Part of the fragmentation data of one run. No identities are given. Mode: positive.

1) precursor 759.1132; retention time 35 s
[
ion 98.914: 2
ion 121.064: 26
ion 122.058: 2
ion 138.091: 42
ion 139.097: 6
ion 393.970: 4
ion 413.982: 4
ion 455.999: 3
ion 476.002: 4
ion 477.991: 2
ion 540.008: 8
ion 558.011: 4
ion 622.027: 100
ion 623.031: 19
]

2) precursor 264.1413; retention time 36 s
[
ion 128.106: 5
ion 131.058: 17
ion 132.101: 10
ion 158.117: 6
ion 182.118: 20
ion 193.041: 4
ion 200.129: 57
ion 201.132: 11
ion 218.140: 14
ion 228.125: 34
ion 229.126: 7
ion 246.133: 100
ion 247.136: 21
ion 264.144: 22
]

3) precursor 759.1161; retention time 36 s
[
ion 121.064: 37
ion 138.091: 44
ion 139.091: 3
ion 247.928: 3
ion 351.956: 3
ion 393.969: 3
ion 413.976: 4
ion 475.989: 4
ion 540.002: 7
ion 541.007: 3
ion 558.011: 4
ion 621.914: 3
ion 622.031: 100
ion 623.033: 17
]

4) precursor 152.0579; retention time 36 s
[
ion 82.015: 4
ion 86.954: 4
ion 89.060: 13
ion 112.009: 8
ion 127.964: 4
ion 128.023: 14
ion 128.057: 6
ion 134.036: 4
ion 135.028: 18
ion 136.011: 7
ion 139.004: 4
ion 152.059: 100
]

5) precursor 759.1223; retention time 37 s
[
ion 121.065: 39
ion 122.067: 3
ion 123.070: 2
ion 138.091: 32
ion 139.094: 8
ion 289.946: 2
ion 455.997: 2
ion 477.995: 4
ion 540.006: 7
ion 558.020: 3
ion 622.029: 100
ion 623.030: 18
ion 624.024: 3
]

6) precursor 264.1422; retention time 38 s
[
ion 86.094: 5
ion 128.107: 3
ion 131.060: 7
ion 132.101: 3
ion 140.106: 3
ion 174.112: 4
ion 182.120: 8
ion 200.128: 34
ion 201.131: 16
ion 218.139: 20
ion 228.123: 38
ion 246.133: 100
ion 247.133: 18
ion 264.146: 24
]

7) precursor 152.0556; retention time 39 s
[
ion 78.014: 7
ion 89.057: 18
ion 90.064: 16
ion 104.031: 7
ion 110.039: 4
ion 123.007: 5
ion 126.045: 5
ion 135.031: 21
ion 142.966: 7
ion 143.038: 8
ion 149.045: 5
ion 152.057: 100
]

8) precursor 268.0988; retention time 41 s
[
ion 85.025: 5
ion 119.036: 6
ion 133.043: 4
ion 135.030: 17
ion 136.028: 6
ion 136.061: 44
ion 137.046: 24
ion 151.036: 5
ion 152.056: 100
ion 153.039: 12
ion 153.059: 10
ion 189.005: 6
ion 252.122: 13
ion 266.098: 5
]

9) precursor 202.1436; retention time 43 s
[
ion 86.095: 7
ion 88.077: 4
ion 110.058: 4
ion 140.075: 7
ion 144.101: 3
ion 152.115: 5
ion 156.137: 100
ion 157.144: 8
ion 158.121: 8
ion 175.119: 4
ion 178.979: 5
ion 184.167: 4
ion 193.042: 5
ion 202.141: 61
]

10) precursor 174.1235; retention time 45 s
[
ion 87.035: 6
ion 125.070: 8
ion 128.011: 5
ion 131.932: 5
ion 131.971: 5
ion 138.031: 6
ion 143.082: 5
ion 150.010: 9
ion 154.909: 6
ion 154.964: 5
ion 162.035: 5
ion 174.123: 100
]

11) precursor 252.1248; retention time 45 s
[
ion 89.074: 7
ion 123.042: 16
ion 132.061: 15
ion 135.071: 29
ion 136.063: 16
ion 137.045: 100
ion 138.049: 9
ion 147.042: 15
ion 149.071: 8
ion 165.061: 18
ion 206.120: 33
ion 222.995: 7
ion 238.948: 8
ion 252.124: 53
]

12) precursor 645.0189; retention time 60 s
[
ion 190.047: 9
ion 210.050: 9
ion 245.980: 11
ion 309.114: 9
ion 411.078: 16
ion 485.910: 19
ion 492.662: 12
ion 505.497: 9
ion 540.018: 9
ion 557.974: 20
ion 559.162: 19
ion 603.027: 9
ion 606.159: 9
ion 645.013: 100
]

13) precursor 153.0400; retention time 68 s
[
ion 82.062: 7
ion 110.034: 5
ion 111.010: 6
ion 113.037: 9
ion 116.930: 6
ion 126.031: 5
ion 126.056: 13
ion 128.988: 10
ion 134.946: 6
ion 153.042: 100
]

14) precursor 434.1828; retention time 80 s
[
ion 112.071: 52
ion 166.085: 61
ion 169.097: 100
ion 170.098: 48
ion 209.146: 50
ion 260.152: 40
ion 267.173: 39
ion 292.007: 44
ion 323.156: 63
ion 329.836: 37
ion 331.001: 53
ion 388.078: 37
ion 399.133: 48
ion 431.994: 53
]

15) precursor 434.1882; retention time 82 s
[
ion 139.043: 8
ion 146.020: 7
ion 147.055: 8
ion 159.076: 7
ion 169.097: 7
ion 173.089: 11
ion 181.071: 8
ion 182.134: 8
ion 222.161: 7
ion 239.189: 6
ion 253.067: 7
ion 313.204: 7
ion 425.250: 9
ion 434.190: 100
]

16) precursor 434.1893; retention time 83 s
[
ion 112.085: 9
ion 151.006: 8
ion 155.118: 7
ion 175.035: 9
ion 202.077: 10
ion 211.106: 9
ion 231.085: 9
ion 249.068: 9
ion 300.929: 9
ion 319.040: 10
ion 342.333: 9
ion 368.700: 11
ion 418.198: 8
ion 434.187: 100
]

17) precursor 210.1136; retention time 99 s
[
ion 77.058: 18
ion 87.042: 10
ion 89.061: 11
ion 103.038: 30
ion 111.062: 11
ion 133.088: 12
ion 142.977: 10
ion 143.998: 11
ion 163.099: 37
ion 186.011: 10
ion 191.095: 10
ion 195.124: 18
ion 199.069: 10
ion 210.112: 100
]

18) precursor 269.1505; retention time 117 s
[
ion 90.946: 9
ion 120.081: 10
ion 121.064: 8
ion 144.066: 8
ion 152.065: 10
ion 169.098: 18
ion 176.820: 7
ion 189.108: 12
ion 202.022: 7
ion 210.112: 8
ion 243.143: 7
ion 251.098: 8
ion 256.885: 8
ion 269.152: 100
]

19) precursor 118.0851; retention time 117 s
[
ion 75.589: 6
ion 118.085: 100
]

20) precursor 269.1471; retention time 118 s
[
ion 111.010: 10
ion 118.046: 6
ion 135.036: 8
ion 136.063: 7
ion 141.084: 6
ion 148.116: 6
ion 169.099: 6
ion 170.064: 6
ion 177.130: 8
ion 193.045: 9
ion 224.181: 7
ion 225.097: 9
ion 260.196: 6
ion 269.147: 100
]

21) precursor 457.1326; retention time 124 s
[
ion 182.046: 6
ion 205.093: 10
ion 217.122: 6
ion 229.045: 6
ion 230.113: 8
ion 269.185: 10
ion 283.064: 6
ion 351.145: 6
ion 354.981: 6
ion 356.739: 7
ion 404.145: 6
ion 454.228: 7
ion 455.123: 11
ion 457.128: 100
]

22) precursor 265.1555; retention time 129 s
[
ion 122.069: 46
ion 123.072: 21
ion 126.064: 20
ion 145.176: 25
ion 163.091: 23
ion 164.086: 43
ion 165.102: 100
ion 166.104: 24
ion 175.052: 22
ion 178.090: 43
ion 186.072: 20
ion 196.056: 27
ion 246.125: 20
ion 247.044: 21
]

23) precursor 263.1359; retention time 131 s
[
ion 261.131: 100
ion 263.137: 34
]

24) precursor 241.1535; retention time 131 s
[
ion 89.059: 100
ion 90.063: 38
ion 133.085: 58
ion 134.090: 38
ion 135.090: 6
ion 162.043: 5
ion 178.113: 9
ion 195.124: 5
ion 196.124: 8
ion 210.117: 6
ion 221.093: 5
ion 227.923: 5
ion 239.150: 14
ion 241.153: 15
]

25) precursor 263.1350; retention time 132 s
[
ion 261.130: 100
ion 263.136: 32
]

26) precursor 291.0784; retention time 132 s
[
ion 128.047: 9
ion 147.985: 9
ion 176.054: 11
ion 177.045: 12
ion 186.091: 10
ion 190.078: 12
ion 192.009: 11
ion 200.067: 9
ion 222.021: 12
ion 246.109: 11
ion 249.043: 21
ion 266.182: 9
ion 289.088: 100
ion 291.079: 65
]

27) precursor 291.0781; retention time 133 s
[
ion 102.053: 7
ion 133.017: 20
ion 159.120: 8
ion 166.127: 8
ion 178.116: 7
ion 198.065: 10
ion 205.015: 7
ion 228.042: 8
ion 231.082: 23
ion 233.059: 7
ion 239.093: 8
ion 259.120: 7
ion 274.037: 7
ion 289.088: 100
]

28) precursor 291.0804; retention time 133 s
[
ion 110.100: 5
ion 124.087: 5
ion 126.044: 5
ion 136.054: 7
ion 144.068: 5
ion 148.048: 6
ion 158.067: 5
ion 159.034: 8
ion 202.053: 8
ion 260.126: 5
ion 272.180: 6
ion 275.069: 5
ion 289.092: 100
ion 289.150: 10
]

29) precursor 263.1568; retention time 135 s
[
ion 84.079: 20
ion 87.046: 61
ion 160.075: 24
ion 163.057: 24
ion 171.094: 21
ion 175.087: 27
ion 176.065: 23
ion 196.097: 22
ion 216.162: 23
ion 240.016: 33
ion 244.146: 24
ion 246.102: 24
ion 247.146: 20
ion 261.130: 100
]

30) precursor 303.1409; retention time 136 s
[
ion 84.077: 14
ion 86.027: 9
ion 87.104: 9
ion 105.067: 9
ion 112.074: 8
ion 119.080: 9
ion 122.058: 11
ion 129.101: 9
ion 143.048: 7
ion 160.992: 14
ion 280.131: 8
ion 283.139: 15
ion 301.146: 12
ion 303.143: 100
]

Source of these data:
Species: Homo sapiens
Mass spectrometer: maXis impact HD
Preparation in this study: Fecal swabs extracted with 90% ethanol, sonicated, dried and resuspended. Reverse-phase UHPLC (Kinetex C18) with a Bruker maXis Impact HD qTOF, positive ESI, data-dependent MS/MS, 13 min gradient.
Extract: 90% ethanol-water
Method: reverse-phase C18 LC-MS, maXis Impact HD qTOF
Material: stool (fecal swab)
Dataset: American Gut Phase 1 - Metabolomics
